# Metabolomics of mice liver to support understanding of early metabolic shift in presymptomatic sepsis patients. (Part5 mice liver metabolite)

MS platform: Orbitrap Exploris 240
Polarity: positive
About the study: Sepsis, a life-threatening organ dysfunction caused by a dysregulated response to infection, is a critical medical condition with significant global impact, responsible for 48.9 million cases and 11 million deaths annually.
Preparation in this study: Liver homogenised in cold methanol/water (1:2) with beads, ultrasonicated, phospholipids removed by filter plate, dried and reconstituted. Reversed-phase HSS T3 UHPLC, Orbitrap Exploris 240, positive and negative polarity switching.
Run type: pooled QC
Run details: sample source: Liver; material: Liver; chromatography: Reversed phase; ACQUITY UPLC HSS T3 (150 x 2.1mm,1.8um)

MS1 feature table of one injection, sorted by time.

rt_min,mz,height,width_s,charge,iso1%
6.04,445.240,1.2e5,3,-,-
6.05,491.640,6.7e5,3,3,89
6.05,296.158,6.4e5,3,-,-
6.05,313.186,3.6e5,5,-,-
6.05,104.053,2.9e5,3,-,-
6.05,708.447,2.9e5,3,2,71
6.05,736.956,2.5e5,3,2,90
6.05,461.759,1.6e5,3,-,-
6.05,363.170,1.2e5,5,-,-
6.05,330.213,1.2e5,5,-,-
6.06,472.633,7.6e5,3,3,76
6.06,502.786,4.9e5,3,2,68
6.06,257.093,4.6e5,3,-,-
6.06,456.767,3.4e5,3,-,-
6.06,292.133,3.3e5,3,-,-
6.06,421.218,2.2e5,2,-,-
6.06,771.154,2.1e5,3,-,-
6.06,373.233,2.0e5,3,-,-
6.06,538.214,1.9e5,2,-,-
6.06,559.346,1.9e5,3,-,-
6.06,736.400,1.5e5,3,-,-
6.06,570.349,1.5e5,3,-,-
6.07,606.877,1.3e6,3,2,62
6.07,404.920,5.2e5,3,3,68
6.07,453.258,4.6e5,3,2,63
6.07,621.027,4.3e5,3,3,94
6.07,466.022,3.1e5,3,-,-
6.07,687.712,2.5e5,3,3,122
6.07,260.160,2.3e5,3,-,-
6.07,372.190,2.3e5,2,-,-
6.07,683.811,2.0e5,3,-,-
6.07,616.356,1.9e5,3,3,169
6.07,516.286,1.5e5,3,-,-
6.08,302.111,5.6e5,3,-,-
6.08,374.182,4.7e5,3,-,-
6.08,435.271,4.3e5,3,-,-
6.08,478.959,3.3e5,3,-,-
6.08,263.103,3.2e5,3,-,-
6.08,572.313,2.5e5,3,3,94
6.08,486.612,2.5e5,3,-,-
